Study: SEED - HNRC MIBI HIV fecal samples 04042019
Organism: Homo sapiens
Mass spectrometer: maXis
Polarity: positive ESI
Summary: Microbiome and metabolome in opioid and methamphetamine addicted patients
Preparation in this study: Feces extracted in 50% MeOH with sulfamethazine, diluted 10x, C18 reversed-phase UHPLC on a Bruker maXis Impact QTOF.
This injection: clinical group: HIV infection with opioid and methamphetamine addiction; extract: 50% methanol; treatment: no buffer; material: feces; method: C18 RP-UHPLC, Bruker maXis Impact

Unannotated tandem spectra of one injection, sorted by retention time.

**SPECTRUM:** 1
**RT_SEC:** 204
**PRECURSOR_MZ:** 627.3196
#M/Z;height %
84.0821;2
110.0715;1
130.1061;1
136.0779;2
542.0159;1
569.3144;6
570.3206;1
624.0338;23
625.0358;4
627.3188;100
$$$$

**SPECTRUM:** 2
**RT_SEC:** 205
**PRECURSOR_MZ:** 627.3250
#M/Z;height %
86.0985;6
136.0774;12
169.1359;11
477.9824;6
542.0140;16
560.0308;6
569.3162;8
624.0333;97
625.0479;11
627.3188;100
$$$$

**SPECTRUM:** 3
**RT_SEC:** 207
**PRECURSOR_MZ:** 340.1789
#M/Z;height %
176.0733;100
$$$$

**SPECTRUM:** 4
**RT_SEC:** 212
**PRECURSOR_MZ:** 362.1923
#M/Z;height %
133.0881;89
177.1165;60
362.1903;100
$$$$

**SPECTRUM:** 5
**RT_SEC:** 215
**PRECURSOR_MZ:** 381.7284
#M/Z;height %
73.0318;18
89.0619;100
102.0697;14
133.0873;48
134.0910;11
166.0928;11
177.1130;33
221.1390;11
277.0929;10
$$$$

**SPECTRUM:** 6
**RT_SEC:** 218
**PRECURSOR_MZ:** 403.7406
#M/Z;height %
89.0614;53
124.0827;10
133.0874;100
145.0166;8
155.0985;7
177.1136;21
178.1178;10
221.1363;7
$$$$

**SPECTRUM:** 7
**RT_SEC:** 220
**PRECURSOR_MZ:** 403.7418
#M/Z;height %
86.1001;13
89.0605;61
102.0678;14
129.1057;18
133.0866;100
144.0770;14
177.1138;33
189.0383;12
$$$$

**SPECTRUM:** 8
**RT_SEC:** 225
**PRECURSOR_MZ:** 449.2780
#M/Z;height %
86.0986;36
144.0799;10
166.0887;21
177.1049;18
178.0792;11
180.0819;13
199.1814;21
207.0939;100
208.0926;15
235.1014;13
$$$$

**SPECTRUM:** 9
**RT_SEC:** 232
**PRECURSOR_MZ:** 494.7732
#M/Z;height %
89.0613;18
133.0885;17
144.0780;9
159.0841;3
166.0934;4
177.1129;17
221.1402;4
349.1849;2
463.2460;3
494.7715;100
$$$$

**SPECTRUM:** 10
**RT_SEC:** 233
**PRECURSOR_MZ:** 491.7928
#M/Z;height %
80.0550;10
87.0411;9
89.0622;43
90.0666;16
102.0706;8
133.0884;100
166.0901;18
177.1120;25
$$$$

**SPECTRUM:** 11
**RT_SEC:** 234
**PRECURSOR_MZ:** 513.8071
#M/Z;height %
80.0550;7
89.0614;70
102.0686;10
124.0827;8
133.0876;100
134.0925;8
144.0789;47
166.0911;13
177.1133;44
221.1387;13
$$$$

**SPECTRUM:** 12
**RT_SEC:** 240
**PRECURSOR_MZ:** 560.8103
#M/Z;height %
89.0609;14
129.1046;9
133.0878;27
166.0889;15
177.1129;12
187.0961;5
188.1037;5
221.1398;9
558.2933;7
560.8100;100
$$$$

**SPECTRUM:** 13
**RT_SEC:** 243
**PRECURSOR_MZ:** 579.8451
#M/Z;height %
86.0993;13
89.0615;68
133.0870;100
134.0904;16
144.0794;28
155.1036;12
166.0909;36
177.1138;90
178.1163;15
569.3118;14
$$$$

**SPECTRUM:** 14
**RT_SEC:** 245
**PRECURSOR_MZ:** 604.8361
#M/Z;height %
86.0981;16
89.0609;33
129.1012;16
133.0868;51
177.1154;33
538.2363;16
604.8392;100
$$$$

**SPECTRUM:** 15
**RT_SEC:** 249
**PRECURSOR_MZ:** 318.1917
#M/Z;height %
91.0564;25
117.0712;16
127.0524;47
129.0707;14
131.0870;21
140.0538;100
157.1034;20
171.0967;27
214.1180;16
271.1460;10
$$$$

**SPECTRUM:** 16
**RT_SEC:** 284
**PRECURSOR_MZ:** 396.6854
#M/Z;height %
91.0562;27
98.0070;100
99.0159;17
116.0151;32
127.0515;85
131.0880;15
166.0882;15
197.0943;45
304.1477;16
361.1919;21
$$$$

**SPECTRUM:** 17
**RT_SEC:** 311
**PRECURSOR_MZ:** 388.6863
#M/Z;height %
91.0559;29
98.0073;100
116.0179;48
127.0517;85
140.0545;78
171.0964;29
197.0932;26
214.1201;37
304.1448;21
361.1938;29
$$$$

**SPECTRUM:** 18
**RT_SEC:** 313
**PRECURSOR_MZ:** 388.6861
#M/Z;height %
91.0558;22
98.0074;100
116.0177;53
127.0518;76
131.0871;21
140.0545;63
171.0967;25
197.0939;22
214.1206;28
361.1922;24
$$$$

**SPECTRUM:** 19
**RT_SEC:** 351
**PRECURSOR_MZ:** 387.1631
#M/Z;height %
136.9230;100
138.9205;6
154.9332;51
158.9050;5
172.9479;23
261.1755;7
305.1105;18
323.1179;21
341.1324;12
359.1421;5
$$$$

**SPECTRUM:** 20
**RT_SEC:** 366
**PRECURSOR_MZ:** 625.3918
#M/Z;height %
393.9730;4
455.9868;3
475.9951;3
477.9882;4
540.0061;12
541.0097;2
558.0181;4
622.0293;100
623.0312;25
625.3936;6
$$$$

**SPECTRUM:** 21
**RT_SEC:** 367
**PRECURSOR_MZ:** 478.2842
#M/Z;height %
89.0611;9
133.0876;8
144.0777;4
147.0813;4
305.1597;4
349.1816;5
393.2104;6
407.2047;4
437.2369;7
478.2825;100
$$$$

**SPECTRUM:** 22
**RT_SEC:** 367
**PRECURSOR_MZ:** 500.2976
#M/Z;height %
89.0609;6
133.0883;6
144.0776;4
147.0816;3
393.2110;5
437.2375;6
481.2622;6
495.2584;5
497.2864;3
500.2962;100
$$$$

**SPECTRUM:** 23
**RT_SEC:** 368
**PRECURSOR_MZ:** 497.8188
#M/Z;height %
89.0612;99
133.0874;100
144.0788;47
147.0805;42
177.1140;60
349.1845;41
393.2129;45
437.2359;73
481.2632;62
495.2545;35
$$$$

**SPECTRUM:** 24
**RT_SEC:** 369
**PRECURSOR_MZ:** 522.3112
#M/Z;height %
89.0616;8
133.0881;8
144.0793;3
147.0820;3
177.1154;4
349.1877;3
437.2384;6
481.2617;6
495.2579;3
522.3094;100
$$$$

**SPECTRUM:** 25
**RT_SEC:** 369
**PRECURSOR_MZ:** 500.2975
#M/Z;height %
89.0618;6
133.0881;9
147.0821;3
177.1132;6
349.1842;6
393.2118;6
437.2334;6
481.2608;9
495.2566;3
500.2961;100
$$$$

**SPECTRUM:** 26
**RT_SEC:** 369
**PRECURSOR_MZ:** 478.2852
#M/Z;height %
89.0606;8
133.0874;11
147.0828;8
305.1544;4
337.2724;6
349.1846;6
393.2107;7
421.2272;4
437.2335;8
478.2851;100
$$$$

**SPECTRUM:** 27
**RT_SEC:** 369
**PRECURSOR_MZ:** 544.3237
#M/Z;height %
89.0617;5
133.0877;8
144.0791;6
177.1142;5
349.1829;3
393.2134;3
481.2645;7
525.2885;6
541.8148;3
544.3216;100
$$$$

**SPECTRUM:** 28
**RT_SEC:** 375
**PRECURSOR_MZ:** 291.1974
#M/Z;height %
128.0033;14
146.0138;13
223.1397;31
224.1419;10
241.1504;21
259.1599;10
266.1811;96
267.1860;11
284.1912;100
285.1936;11
$$$$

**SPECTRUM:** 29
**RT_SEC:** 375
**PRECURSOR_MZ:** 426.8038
#M/Z;height %
90.0565;37
241.1495;19
266.1803;97
267.1844;18
284.1917;100
285.1953;19
302.2024;44
310.1704;99
311.1742;19
328.1814;100
$$$$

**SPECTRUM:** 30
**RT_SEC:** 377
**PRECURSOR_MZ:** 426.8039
#M/Z;height %
90.0563;45
223.1376;19
241.1495;21
266.1814;85
272.2206;17
284.1924;68
302.2032;43
310.1710;100
311.1737;24
328.1815;79
$$$$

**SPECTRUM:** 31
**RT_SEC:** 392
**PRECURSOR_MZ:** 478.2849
#M/Z;height %
89.0614;3
121.0666;8
133.0875;5
233.1921;6
407.2072;4
451.2314;6
475.2748;8
475.7770;6
476.2794;3
478.2833;100
$$$$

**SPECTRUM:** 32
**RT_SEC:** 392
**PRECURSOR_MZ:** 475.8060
#M/Z;height %
89.0618;76
121.0663;100
133.0878;78
147.0820;37
165.0927;35
177.1143;36
233.1923;78
277.2181;36
407.2051;53
451.2312;55
$$$$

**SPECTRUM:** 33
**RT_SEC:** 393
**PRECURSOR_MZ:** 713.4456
#M/Z;height %
713.4456;100
$$$$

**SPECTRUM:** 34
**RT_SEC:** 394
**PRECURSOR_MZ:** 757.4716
#M/Z;height %
757.4716;100
$$$$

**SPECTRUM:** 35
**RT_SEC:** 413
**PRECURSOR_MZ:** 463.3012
#M/Z;height %
337.1682;7
463.3033;100
$$$$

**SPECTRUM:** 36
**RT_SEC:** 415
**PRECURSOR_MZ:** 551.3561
#M/Z;height %
132.9907;4
551.3557;100
$$$$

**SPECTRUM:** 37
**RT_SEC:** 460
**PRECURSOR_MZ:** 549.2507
#M/Z;height %
475.2326;5
493.2669;7
521.2573;36
522.2582;14
549.2526;100
$$$$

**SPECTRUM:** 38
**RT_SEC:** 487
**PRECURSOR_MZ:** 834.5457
#M/Z;height %
283.0227;55
348.2888;18
362.3025;6
552.5427;5
574.5205;100
575.5230;40
576.5214;11
592.5255;9
593.5279;6
834.5441;84
$$$$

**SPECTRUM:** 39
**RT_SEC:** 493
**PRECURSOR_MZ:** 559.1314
#M/Z;height %
223.0650;7
225.0593;6
281.0514;3
283.0534;9
287.0082;3
301.0631;5
301.2137;4
355.0706;4
357.0699;14
559.1312;100
$$$$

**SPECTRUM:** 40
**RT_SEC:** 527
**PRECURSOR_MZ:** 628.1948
#M/Z;height %
223.0652;46
267.0014;23
281.0535;19
285.0103;25
299.0648;26
355.0712;100
356.0713;29
357.0683;17
359.0318;14
371.1016;15
$$$$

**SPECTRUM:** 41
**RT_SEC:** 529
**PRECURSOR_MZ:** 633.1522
#M/Z;height %
224.0682;4
283.0483;5
285.0102;4
286.0154;4
299.0654;5
343.0262;4
355.0685;14
356.0635;5
357.0727;21
633.1491;100
$$$$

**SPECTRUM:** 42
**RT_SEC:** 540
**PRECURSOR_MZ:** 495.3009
#M/Z;height %
284.8126;5
493.3196;24
495.2983;100
$$$$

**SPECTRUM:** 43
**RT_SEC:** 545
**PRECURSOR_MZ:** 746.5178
#M/Z;height %
117.0918;3
159.1156;1
300.8101;1
313.2760;2
337.2786;1
342.7749;2
466.3016;2
467.3021;1
746.5187;100
$$$$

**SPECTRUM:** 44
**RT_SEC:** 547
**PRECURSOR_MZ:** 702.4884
#M/Z;height %
184.0755;19
184.8926;5
185.0758;3
206.8954;2
698.9546;4
702.4895;100
$$$$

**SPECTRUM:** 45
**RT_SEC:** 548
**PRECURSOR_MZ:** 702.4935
#M/Z;height %
125.0030;3
184.0758;27
185.0769;4
282.2815;2
284.8190;3
346.7916;4
702.4885;100
$$$$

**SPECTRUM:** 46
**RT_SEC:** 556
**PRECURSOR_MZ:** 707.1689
#M/Z;height %
184.0737;8
223.0634;4
299.0631;4
341.0193;3
355.0719;4
356.0711;6
357.0682;6
361.0293;4
373.0994;5
707.1679;100
$$$$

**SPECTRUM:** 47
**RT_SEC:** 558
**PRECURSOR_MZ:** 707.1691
#M/Z;height %
184.0764;18
184.8914;7
264.2729;4
281.0524;6
299.0650;6
339.2496;5
357.0720;9
373.0959;5
536.5413;6
707.1678;100
$$$$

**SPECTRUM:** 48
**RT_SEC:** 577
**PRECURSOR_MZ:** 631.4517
#M/Z;height %
184.8876;7
216.9248;7
225.0538;6
281.0521;6
355.0707;9
628.3934;5
631.4556;100
$$$$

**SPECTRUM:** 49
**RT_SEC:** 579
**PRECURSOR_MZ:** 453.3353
#M/Z;height %
184.8925;4
187.0384;100
188.0417;16
450.3007;5
453.3312;20
$$$$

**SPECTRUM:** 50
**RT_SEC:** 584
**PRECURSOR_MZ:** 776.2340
#M/Z;height %
223.0664;36
281.0524;34
299.0648;45
341.0192;34
355.0709;100
356.0700;40
357.0681;25
359.0315;36
371.1024;43
429.0890;25
$$$$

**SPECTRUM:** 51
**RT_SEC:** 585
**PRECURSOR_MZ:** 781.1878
#M/Z;height %
223.0667;7
281.0528;6
299.0623;6
300.0665;7
355.0686;5
356.0711;9
357.0683;9
371.1005;6
373.1048;6
781.1848;100
$$$$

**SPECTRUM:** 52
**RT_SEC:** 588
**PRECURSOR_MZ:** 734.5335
#M/Z;height %
184.0737;1
195.0034;1
284.8181;2
342.7768;2
454.2950;4
476.2820;1
659.4941;4
732.5146;2
734.5344;100
$$$$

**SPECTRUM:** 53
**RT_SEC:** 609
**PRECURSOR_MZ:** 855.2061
#M/Z;height %
223.0665;8
281.0530;8
299.0646;7
355.0705;25
356.0703;16
357.0678;21
358.0692;10
372.1027;7
430.0906;7
855.2050;100
$$$$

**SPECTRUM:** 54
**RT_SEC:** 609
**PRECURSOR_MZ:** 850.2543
#M/Z;height %
223.0664;20
281.0548;23
299.0625;16
341.0198;22
355.0708;100
356.0732;29
357.0705;20
359.0305;22
371.1000;26
429.0889;19
$$$$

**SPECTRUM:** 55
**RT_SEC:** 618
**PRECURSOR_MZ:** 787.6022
#M/Z;height %
187.0391;100
188.0415;10
218.9208;4
486.2691;14
487.2635;3
623.5499;12
784.1815;6
785.1770;9
785.5801;13
787.5959;44
$$$$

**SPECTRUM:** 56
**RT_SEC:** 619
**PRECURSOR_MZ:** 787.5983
#M/Z;height %
148.0063;4
175.0411;5
187.0381;100
188.0426;9
486.2641;5
623.5516;17
624.5571;5
785.5784;12
786.0429;5
787.6026;47
$$$$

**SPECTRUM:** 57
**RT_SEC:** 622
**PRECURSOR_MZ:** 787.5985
#M/Z;height %
187.0387;100
188.0414;7
205.0489;3
226.9510;4
486.2613;3
504.2794;2
623.5562;9
624.5608;4
785.5814;10
787.6011;44
$$$$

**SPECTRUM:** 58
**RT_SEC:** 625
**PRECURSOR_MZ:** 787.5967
#M/Z;height %
175.0369;2
187.0388;100
188.0423;5
205.0482;4
486.2554;2
623.5530;10
624.5524;4
785.5814;4
787.5981;54
$$$$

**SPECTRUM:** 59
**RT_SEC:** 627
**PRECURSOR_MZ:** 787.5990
#M/Z;height %
187.0382;100
188.0422;11
226.9528;3
237.0805;7
355.0705;5
486.2669;3
623.5543;16
624.5542;5
785.5839;6
787.6005;53
$$$$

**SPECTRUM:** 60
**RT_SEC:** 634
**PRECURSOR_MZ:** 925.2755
#M/Z;height %
281.0533;26
285.0106;16
299.0628;20
341.0191;20
355.0722;100
356.0720;35
359.0303;23
371.1035;44
429.0881;35
445.1196;17
$$$$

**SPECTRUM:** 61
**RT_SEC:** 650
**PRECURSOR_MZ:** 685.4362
#M/Z;height %
682.6143;1
685.4366;100
$$$$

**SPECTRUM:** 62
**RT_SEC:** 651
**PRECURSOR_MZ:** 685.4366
#M/Z;height %
685.4361;100
$$$$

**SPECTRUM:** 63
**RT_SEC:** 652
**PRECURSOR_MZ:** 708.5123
#M/Z;height %
439.2075;20
495.2693;92
496.2701;32
551.3286;91
552.3329;36
607.3919;100
608.3978;34
663.4551;86
664.4595;37
706.1432;12
$$$$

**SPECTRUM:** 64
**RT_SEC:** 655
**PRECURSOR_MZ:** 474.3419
#M/Z;height %
158.9647;1
208.0442;14
209.0529;9
210.0522;1
211.0476;1
471.3299;2
472.3304;1
474.3409;100
$$$$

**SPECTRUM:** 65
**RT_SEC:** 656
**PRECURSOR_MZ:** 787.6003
#M/Z;height %
124.0885;3
187.0385;100
188.0413;9
205.0493;3
623.5513;19
624.5563;4
785.5798;3
787.6002;45
$$$$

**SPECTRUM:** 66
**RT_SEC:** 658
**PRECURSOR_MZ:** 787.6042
#M/Z;height %
187.0387;100
188.0416;12
205.0504;2
216.9260;3
623.5562;11
624.5570;4
787.5995;50
$$$$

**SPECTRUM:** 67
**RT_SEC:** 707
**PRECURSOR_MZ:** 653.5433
#M/Z;height %
158.9664;3
266.2890;3
287.1976;55
288.2044;11
411.3268;9
653.5464;100
$$$$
